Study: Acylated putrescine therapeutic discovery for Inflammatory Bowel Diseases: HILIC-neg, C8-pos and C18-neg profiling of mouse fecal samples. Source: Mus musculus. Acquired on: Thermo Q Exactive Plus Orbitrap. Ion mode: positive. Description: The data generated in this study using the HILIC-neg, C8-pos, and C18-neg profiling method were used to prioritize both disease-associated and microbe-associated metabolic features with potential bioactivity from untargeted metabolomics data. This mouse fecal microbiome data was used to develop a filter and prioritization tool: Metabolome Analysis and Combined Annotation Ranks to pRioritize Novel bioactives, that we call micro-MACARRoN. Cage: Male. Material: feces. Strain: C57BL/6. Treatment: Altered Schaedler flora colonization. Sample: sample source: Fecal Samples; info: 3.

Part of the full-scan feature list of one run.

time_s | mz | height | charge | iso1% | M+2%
472 | 572.525 | 7.3e5 | - | - | -
472 | 618.455 | 5.3e5 | 2 | 97 | -
472 | 618.706 | 7.5e5 | - | - | -
472 | 594.507 | 6.0e5 | 1 | 38 | -
472 | 819.264 | 3.8e5 | - | - | -
472 | 723.503 | 2.6e5 | - | - | -
473 | 549.414 | 4.1e5 | - | - | -
473 | 677.744 | 2.1e5 | - | - | -
473 | 608.201 | 3.4e5 | - | - | -
473 | 538.156 | 4.6e5 | 2 | 42 | -
473 | 423.360 | 4.0e5 | - | - | -
473 | 804.923 | 2.7e5 | - | - | -
473 | 650.535 | 2.7e5 | 1 | 43 | -
473 | 804.589 | 5.1e5 | - | - | -
473 | 677.243 | 3.9e5 | - | - | -
474 | 607.950 | 5.9e5 | - | - | -
474 | 738.505 | 5.8e5 | 1 | 41 | -
474 | 702.524 | 3.1e5 | - | - | -
474 | 688.249 | 2.8e5 | - | - | -
474 | 650.476 | 1.2e6 | 1 | 45 | 11
474 | 607.700 | 8.4e5 | - | - | -
474 | 401.378 | 5.3e5 | 1 | 31 | -
474 | 581.454 | 4.7e5 | - | - | -
474 | 706.598 | 4.0e5 | 1 | 47 | -
474 | 573.528 | 3.3e5 | - | - | -
474 | 676.992 | 3.0e5 | - | - | -
474 | 424.363 | 2.0e5 | - | - | -
474 | 789.579 | 9.2e5 | 3 | 82 | -
474 | 712.489 | 6.9e5 | 1 | 46 | 12
474 | 554.515 | 4.6e5 | - | - | -
474 | 665.985 | 3.6e5 | - | - | -
474 | 1058.279 | 2.3e5 | 2 | 67 | -
474 | 803.920 | 5.5e5 | 3 | 146 | -
474 | 1036.266 | 3.4e5 | - | - | -
474 | 698.511 | 2.8e5 | 2 | 49 | -
474 | 701.559 | 2.1e5 | 1 | 47 | -
475 | 607.449 | 5.9e5 | - | - | -
475 | 597.195 | 4.0e5 | - | - | -
475 | 538.519 | 2.8e5 | - | - | -
475 | 577.502 | 1.2e6 | - | - | -
475 | 666.487 | 4.0e5 | - | - | -
475 | 701.606 | 2.7e5 | 1 | 51 | -
475 | 1083.715 | 2.5e5 | 1 | 47 | -
475 | 681.578 | 2.4e5 | - | - | -
475 | 453.369 | 1.2e6 | 1 | 30 | -
475 | 452.362 | 1.1e6 | - | - | -
475 | 602.512 | 6.1e5 | 1 | 39 | -
475 | 437.375 | 5.4e5 | - | - | -
475 | 481.382 | 4.9e5 | 1 | 32 | -
475 | 469.344 | 3.5e5 | 1 | 33 | -
475 | 559.471 | 3.4e5 | 1 | 45 | -
475 | 279.232 | 2.5e5 | - | - | -
475 | 234.950 | 2.1e5 | - | - | -
475 | 596.693 | 8.8e5 | - | - | -
475 | 789.245 | 7.6e5 | 1 | 45 | -
475 | 596.442 | 7.1e5 | 2 | 92 | -
475 | 523.472 | 3.5e5 | 1 | 38 | -
475 | 538.407 | 3.4e5 | - | - | -
475 | 867.294 | 2.5e5 | - | - | -
476 | 666.236 | 5.0e5 | 2 | 58 | -
476 | 578.479 | 3.2e5 | 1 | 43 | -
476 | 592.435 | 2.5e5 | - | - | -
476 | 488.434 | 2.2e5 | - | - | -
476 | 712.536 | 2.1e5 | - | - | -
476 | 774.569 | 9.7e5 | - | - | -
476 | 691.179 | 2.1e5 | 3 | 83 | -
476 | 655.731 | 3.8e5 | - | - | -
477 | 697.189 | 1.1e6 | - | - | -
477 | 698.556 | 8.8e5 | 1 | 44 | -
477 | 697.524 | 5.4e5 | - | - | -
477 | 537.905 | 4.2e5 | - | - | -
477 | 395.367 | 4.1e5 | 1 | 37 | -
477 | 677.492 | 2.5e5 | - | - | -
477 | 654.979 | 4.5e5 | 2 | 113 | -
477 | 628.551 | 2.6e5 | 1 | 44 | -
477 | 1035.764 | 2.5e5 | - | - | -
477 | 867.628 | 2.5e5 | - | - | -
477 | 447.360 | 2.3e5 | - | - | -
477 | 713.519 | 2.0e5 | 2 | 68 | -
477 | 676.169 | 2.0e5 | 3 | 109 | -
477 | 774.904 | 1.2e6 | - | - | -
477 | 775.238 | 8.2e5 | - | - | -
477 | 574.429 | 7.2e5 | - | - | -
477 | 442.405 | 3.0e5 | - | - | -
477 | 853.287 | 2.6e5 | - | - | -
477 | 713.766 | 2.3e5 | - | - | -
477 | 585.436 | 6.8e5 | - | - | -
477 | 643.972 | 5.4e5 | 1 | 31 | -
477 | 734.629 | 3.6e5 | - | - | -
477 | 683.182 | 3.3e5 | - | - | -
477 | 526.899 | 3.1e5 | - | - | -
478 | 759.894 | 1.1e6 | 3 | 115 | -
478 | 585.686 | 9.0e5 | 2 | 35 | -
478 | 655.230 | 6.1e5 | - | - | -
478 | 425.378 | 5.9e5 | - | - | -
478 | 540.462 | 5.9e5 | 1 | 37 | -
478 | 430.425 | 4.7e5 | - | - | -
478 | 775.573 | 4.3e5 | - | - | -
478 | 527.150 | 3.0e5 | - | - | -
478 | 699.592 | 2.2e5 | - | - | -
478 | 760.563 | 1.0e6 | - | - | -
478 | 574.680 | 8.0e5 | 2 | 40 | -
478 | 632.966 | 6.0e5 | 2 | 98 | -
478 | 574.931 | 5.9e5 | - | - | -
478 | 1014.253 | 5.2e5 | 2 | 68 | -
478 | 852.953 | 3.3e5 | - | - | -
478 | 527.401 | 2.2e5 | - | - | -
478 | 697.858 | 2.2e5 | - | - | -
478 | 682.848 | 8.3e5 | - | - | -
478 | 644.474 | 6.2e5 | - | - | -
478 | 585.937 | 6.0e5 | - | - | -
478 | 516.143 | 3.7e5 | - | - | -
478 | 548.504 | 2.7e5 | 1 | 45 | -
479 | 633.217 | 7.6e5 | 2 | 53 | -
479 | 644.223 | 7.1e5 | 2 | 55 | -
479 | 719.570 | 6.6e5 | 1 | 46 | -
479 | 636.496 | 6.4e5 | - | - | -
479 | 515.892 | 2.6e5 | - | - | -
479 | 745.218 | 1.1e6 | 3 | 112 | -
479 | 663.492 | 1.1e6 | - | - | -
479 | 689.559 | 8.4e5 | 1 | 43 | 13
479 | 411.362 | 6.6e5 | 1 | 30 | -
479 | 560.504 | 6.1e5 | 1 | 41 | -
479 | 563.423 | 6.1e5 | 2 | 91 | -
479 | 760.897 | 4.9e5 | - | - | -
479 | 852.618 | 2.8e5 | - | - | -
479 | 876.559 | 2.5e5 | - | - | -
479 | 703.010 | 2.4e5 | - | - | -
479 | 745.887 | 8.8e5 | - | - | -
479 | 692.004 | 2.2e5 | - | - | -
479 | 658.536 | 9.2e5 | 1 | 43 | 10
480 | 664.495 | 4.5e5 | 1 | 24 | -
480 | 475.378 | 2.1e5 | 1 | 38 | -
480 | 563.673 | 7.9e5 | 2 | 36 | -
480 | 1013.751 | 4.5e5 | - | - | -
480 | 837.943 | 4.4e5 | 3 | 99 | -
480 | 582.486 | 4.1e5 | 1 | 39 | -
480 | 637.499 | 2.6e5 | - | - | -
480 | 691.502 | 2.5e5 | - | - | -
481 | 823.602 | 6.4e5 | 3 | 77 | -
481 | 702.759 | 2.1e5 | - | - | -
481 | 622.210 | 8.6e5 | - | - | -
481 | 621.959 | 5.2e5 | 2 | 115 | -
481 | 746.222 | 4.9e5 | - | - | -
481 | 838.946 | 2.2e5 | - | - | -
481 | 691.753 | 2.7e5 | - | - | -
481 | 780.553 | 8.7e5 | 1 | 54 | 15
481 | 823.267 | 4.9e5 | 1 | 51 | -
481 | 746.556 | 2.3e5 | - | - | -
481 | 743.677 | 2.1e5 | 1 | 50 | -
482 | 552.918 | 4.3e5 | - | - | -
482 | 742.538 | 3.8e5 | 1 | 50 | -
482 | 716.666 | 2.2e5 | 1 | 43 | -
482 | 610.952 | 6.5e5 | - | - | -
482 | 702.650 | 2.3e5 | 1 | 53 | -
482 | 552.667 | 7.0e5 | - | - | -
482 | 680.997 | 2.5e5 | - | - | -
482 | 1087.300 | 2.3e5 | - | - | -
482 | 553.168 | 2.2e5 | - | - | -
483 | 611.203 | 9.0e5 | - | - | -
483 | 361.327 | 8.0e5 | - | - | -
483 | 809.261 | 5.1e5 | - | - | -
483 | 794.920 | 3.8e5 | - | - | -
483 | 680.747 | 3.7e5 | 2 | 49 | -
483 | 622.711 | 3.5e5 | - | - | -
483 | 646.541 | 2.1e5 | - | - | -
483 | 794.251 | 8.5e5 | 1 | 20 | -
483 | 611.454 | 7.0e5 | - | - | -
483 | 808.592 | 5.8e5 | 1 | 51 | -
483 | 552.414 | 4.9e5 | 1 | 27 | -
483 | 665.655 | 4.9e5 | 1 | 46 | 14
483 | 1064.785 | 2.0e5 | - | - | -
483 | 731.881 | 2.0e5 | - | - | -
483 | 611.705 | 3.5e5 | - | - | -
484 | 808.926 | 7.4e5 | - | - | -
484 | 541.660 | 4.7e5 | - | - | -
484 | 600.698 | 4.5e5 | - | - | -
484 | 600.448 | 6.1e5 | - | - | -
484 | 716.871 | 5.1e5 | - | - | -
484 | 669.489 | 3.1e5 | 1 | 35 | -
485 | 793.916 | 6.8e5 | - | - | -
485 | 669.740 | 4.6e5 | 2 | 52 | -
485 | 659.235 | 3.1e5 | - | - | -
485 | 777.506 | 2.5e5 | - | - | -
485 | 600.197 | 9.1e5 | - | - | -
485 | 599.946 | 6.3e5 | - | - | -
485 | 541.409 | 4.2e5 | 2 | 93 | -
485 | 872.300 | 2.6e5 | 3 | 98 | -
485 | 1065.286 | 2.6e5 | 1 | 43 | -
485 | 449.375 | 9.7e5 | - | - | -
485 | 1043.273 | 4.6e5 | - | - | -
485 | 658.984 | 4.4e5 | - | - | -
485 | 669.991 | 3.3e5 | - | - | -
486 | 794.585 | 6.4e5 | 1 | 20 | -
486 | 737.517 | 4.8e5 | 1 | 36 | -
486 | 450.379 | 3.6e5 | - | - | -
486 | 1043.775 | 3.1e5 | - | - | -
486 | 779.241 | 8.2e5 | 3 | 124 | -
486 | 530.654 | 5.2e5 | 2 | 44 | -
486 | 658.733 | 5.2e5 | - | - | -
486 | 458.435 | 5.1e5 | 1 | 33 | -
486 | 647.476 | 5.0e5 | 2 | 112 | -
486 | 530.905 | 3.5e5 | - | - | -
486 | 799.489 | 2.6e5 | - | - | -
486 | 963.601 | 1.2e6 | 1 | 57 | -
486 | 409.383 | 1.2e6 | 1 | 34 | -
486 | 589.190 | 8.8e5 | 2 | 47 | -
486 | 668.619 | 4.2e5 | 1 | 44 | -
486 | 658.483 | 3.8e5 | - | - | -
487 | 427.393 | 1.2e6 | 1 | 32 | -
487 | 958.646 | 9.9e5 | - | - | -
487 | 647.727 | 7.7e5 | 2 | 42 | -
487 | 1042.772 | 4.2e5 | - | - | -
487 | 857.624 | 4.0e5 | 1 | 23 | -
487 | 722.553 | 3.3e5 | 1 | 38 | -
487 | 638.608 | 3.0e5 | - | - | -
487 | 540.535 | 2.8e5 | 1 | 41 | -
487 | 871.965 | 2.0e5 | - | - | -
487 | 799.532 | 2.0e5 | 1 | 57 | -
487 | 702.531 | 3.1e5 | - | - | -
487 | 588.939 | 7.0e5 | 2 | 88 | -
487 | 530.403 | 4.4e5 | - | - | -
487 | 578.685 | 3.5e5 | - | - | -
487 | 740.565 | 9.3e5 | 1 | 43 | 9
487 | 718.582 | 6.8e5 | 1 | 45 | 12
487 | 765.569 | 5.3e5 | - | - | -
487 | 524.504 | 5.1e5 | - | - | -
487 | 857.959 | 3.1e5 | - | - | -
487 | 546.486 | 3.1e5 | 1 | 36 | -
488 | 764.566 | 9.9e5 | 3 | 132 | -
488 | 412.415 | 9.0e5 | 1 | 32 | -
488 | 578.435 | 6.2e5 | - | - | -
488 | 959.649 | 6.0e5 | - | - | -
488 | 676.491 | 3.1e5 | - | - | -
488 | 695.257 | 3.0e5 | - | - | -
488 | 857.290 | 2.9e5 | - | - | -
488 | 965.607 | 2.4e5 | - | - | -
488 | 843.618 | 2.3e5 | - | - | -
488 | 479.407 | 4.5e5 | 1 | 29 | -
488 | 577.501 | 2.8e5 | - | - | -
488 | 506.493 | 2.4e5 | - | - | -
488 | 842.614 | 3.9e5 | 3 | 135 | -
489 | 749.890 | 1.2e6 | 1 | 49 | -
489 | 636.720 | 8.4e5 | - | - | -
489 | 566.926 | 7.5e5 | - | - | -
489 | 828.273 | 6.5e5 | - | - | -
489 | 554.513 | 5.9e5 | 1 | 36 | -
489 | 592.493 | 5.3e5 | 1 | 38 | -
489 | 474.452 | 3.3e5 | 1 | 42 | -
489 | 435.381 | 2.9e5 | 1 | 36 | -
489 | 695.510 | 2.8e5 | - | - | -
489 | 828.942 | 2.6e5 | - | - | -
489 | 765.234 | 9.6e5 | - | - | -
489 | 560.504 | 7.7e5 | - | - | -
489 | 577.933 | 6.8e5 | 1 | 26 | -
489 | 636.470 | 5.5e5 | 1 | 46 | -
489 | 576.460 | 5.3e5 | - | - | -
489 | 597.449 | 2.4e5 | - | - | -
489 | 455.409 | 2.3e5 | - | - | -
489 | 765.903 | 2.2e5 | - | - | -
489 | 706.263 | 2.4e5 | 2 | 49 | -
489 | 751.228 | 2.3e5 | - | - | -
489 | 578.184 | 9.1e5 | - | - | -
489 | 536.504 | 5.2e5 | 1 | 42 | -
489 | 684.752 | 2.3e5 | - | - | -
490 | 625.714 | 9.5e5 | - | - | -
490 | 567.177 | 7.7e5 | - | - | -
490 | 636.971 | 6.9e5 | - | - | -
490 | 567.428 | 5.5e5 | - | - | -
490 | 786.572 | 3.5e5 | 1 | 47 | -
490 | 432.420 | 3.0e5 | - | - | -
490 | 558.487 | 2.2e5 | 1 | 40 | -
490 | 561.507 | 3.0e5 | - | - | -
490 | 582.486 | 2.4e5 | - | - | -
490 | 415.393 | 1.2e6 | 1 | 29 | -
490 | 575.503 | 1.1e6 | - | - | -
490 | 828.608 | 5.7e5 | - | - | -
490 | 835.533 | 5.7e5 | 1 | 52 | 12
490 | 827.939 | 5.0e5 | - | - | -
490 | 673.244 | 4.9e5 | - | - | -
490 | 684.501 | 3.2e5 | - | - | -
490 | 430.425 | 2.6e5 | 1 | 39 | -
490 | 857.514 | 2.6e5 | 1 | 49 | -
490 | 637.222 | 3.3e5 | - | - | -
491 | 625.463 | 6.7e5 | 2 | 101 | -
491 | 684.250 | 4.1e5 | - | - | -
491 | 615.209 | 4.0e5 | - | - | -
491 | 813.598 | 7.7e5 | 3 | 78 | -
491 | 614.456 | 6.6e5 | 2 | 112 | -
491 | 555.920 | 4.8e5 | - | - | -
491 | 567.679 | 4.1e5 | - | - | -
491 | 677.507 | 2.6e5 | 1 | 42 | -
491 | 906.323 | 2.0e5 | - | - | -
491 | 735.215 | 1.2e6 | 3 | 130 | -
491 | 306.277 | 7.1e5 | - | - | -
491 | 655.526 | 5.9e5 | 1 | 42 | -
491 | 762.609 | 5.2e5 | - | - | -
491 | 626.215 | 4.3e5 | - | - | -
491 | 278.245 | 3.8e5 | 1 | 19 | -
491 | 672.993 | 3.4e5 | 2 | 105 | -
491 | 684.000 | 2.5e5 | - | - | -
491 | 1094.308 | 2.3e5 | - | - | -
491 | 556.672 | 2.3e5 | - | - | -
491 | 891.982 | 2.1e5 | - | - | -
491 | 719.541 | 2.1e5 | - | - | -
491 | 672.552 | 2.4e5 | 1 | 53 | -
492 | 813.264 | 5.7e5 | 1 | 54 | -
492 | 512.446 | 3.3e5 | 1 | 31 | -
492 | 614.707 | 9.6e5 | - | - | -
492 | 556.171 | 6.5e5 | - | - | -
492 | 556.422 | 5.1e5 | - | - | -
492 | 718.538 | 4.1e5 | - | - | -
492 | 763.612 | 2.4e5 | - | - | -
493 | 603.951 | 7.2e5 | - | - | -
493 | 490.426 | 4.8e5 | - | - | -
493 | 736.488 | 2.4e5 | - | - | -
493 | 673.745 | 2.3e5 | - | - | -
493 | 756.553 | 1.1e6 | 1 | 46 | 13
493 | 562.519 | 1.0e6 | 1 | 40 | -
493 | 798.588 | 7.9e5 | 3 | 111 | -
493 | 544.509 | 2.9e5 | 1 | 47 | -
493 | 876.637 | 2.3e5 | - | - | -
493 | 662.237 | 5.5e5 | - | - | -
493 | 608.501 | 2.6e5 | 1 | 33 | -
493 | 603.701 | 9.2e5 | - | - | -
493 | 538.163 | 8.5e5 | 1 | 34 | 12
493 | 604.202 | 3.3e5 | - | - | -
494 | 544.913 | 7.1e5 | 2 | 80 | -
494 | 876.972 | 3.5e5 | - | - | -
494 | 545.666 | 2.9e5 | - | - | -
494 | 799.591 | 3.8e5 | - | - | -
494 | 662.739 | 2.7e5 | - | - | -
494 | 877.306 | 2.6e5 | - | - | -
494 | 736.552 | 2.4e5 | - | - | -
494 | 603.450 | 7.8e5 | - | - | -
494 | 650.980 | 5.4e5 | - | - | -
494 | 661.987 | 3.6e5 | - | - | -
494 | 1072.796 | 2.4e5 | - | - | -
495 | 725.556 | 1.1e6 | 1 | 43 | 10
495 | 785.250 | 2.3e5 | - | - | -
495 | 592.694 | 9.0e5 | - | - | -
495 | 545.164 | 8.1e5 | - | - | -
495 | 651.481 | 5.5e5 | - | - | -
495 | 662.488 | 4.7e5 | - | - | -
495 | 780.553 | 3.2e5 | 1 | 49 | -
495 | 783.913 | 8.2e5 | 3 | 123 | -
495 | 592.443 | 7.2e5 | 2 | 103 | -
495 | 1071.793 | 2.9e5 | 2 | 126 | -
495 | 848.290 | 2.1e5 | - | - | -
495 | 710.018 | 2.0e5 | - | - | -
496 | 651.231 | 7.6e5 | 2 | 48 | -
496 | 784.916 | 3.8e5 | - | - | -
496 | 760.512 | 2.3e5 | 1 | 41 | -
496 | 569.381 | 5.1e5 | 1 | 40 | -
496 | 847.621 | 5.1e5 | - | - | -
496 | 604.527 | 3.6e5 | 1 | 42 | -
496 | 709.767 | 2.2e5 | 2 | 53 | -
496 | 593.196 | 3.8e5 | - | - | -
496 | 861.962 | 2.6e5 | 3 | 143 | -
497 | 547.400 | 9.5e5 | 1 | 38 | -
497 | 744.554 | 6.3e5 | 1 | 48 | 12
497 | 635.465 | 3.8e5 | - | - | -
497 | 582.546 | 3.5e5 | - | - | -
497 | 724.488 | 3.1e5 | 1 | 47 | -
497 | 630.509 | 2.8e5 | 1 | 44 | -
497 | 699.012 | 2.4e5 | 2 | 44 | -
497 | 639.973 | 5.8e5 | 2 | 108 | -
497 | 407.320 | 3.3e5 | 1 | 25 | -
497 | 847.286 | 3.2e5 | - | - | -
497 | 475.307 | 3.1e5 | 1 | 34 | -
497 | 724.569 | 2.9e5 | - | - | -
497 | 640.224 | 8.1e5 | 2 | 42 | -
497 | 581.939 | 5.9e5 | - | - | -
497 | 768.554 | 2.3e5 | - | - | -
497 | 581.688 | 8.1e5 | 2 | 43 | -
497 | 934.646 | 6.6e5 | 1 | 52 | 18
497 | 847.955 | 4.2e5 | - | - | -
497 | 698.761 | 2.8e5 | - | - | -
498 | 769.238 | 9.4e5 | 3 | 127 | -
498 | 755.231 | 8.6e5 | - | - | -
498 | 628.967 | 6.4e5 | - | - | -
498 | 755.566 | 4.6e5 | - | - | -
498 | 707.570 | 3.7e5 | - | - | -
498 | 687.754 | 4.0e5 | - | - | -
498 | 676.748 | 4.5e5 | - | - | -
498 | 451.412 | 4.8e5 | 1 | 31 | -
498 | 832.611 | 4.6e5 | 3 | 129 | -
499 | 754.562 | 1.0e6 | 3 | 117 | -
499 | 688.005 | 3.1e5 | - | - | -
499 | 698.510 | 2.3e5 | - | - | -
499 | 376.297 | 2.2e5 | 1 | 32 | -
499 | 581.436 | 1.1e6 | 1 | 32 | -
499 | 570.681 | 8.0e5 | 2 | 38 | -
499 | 629.469 | 6.8e5 | - | - | -
499 | 570.430 | 6.3e5 | 2 | 88 | -
499 | 818.939 | 2.9e5 | - | - | -
499 | 536.504 | 2.5e5 | 1 | 39 | -
499 | 755.900 | 2.4e5 | - | - | -
499 | 896.319 | 2.2e5 | - | - | -
499 | 425.399 | 2.0e5 | 1 | 25 | -
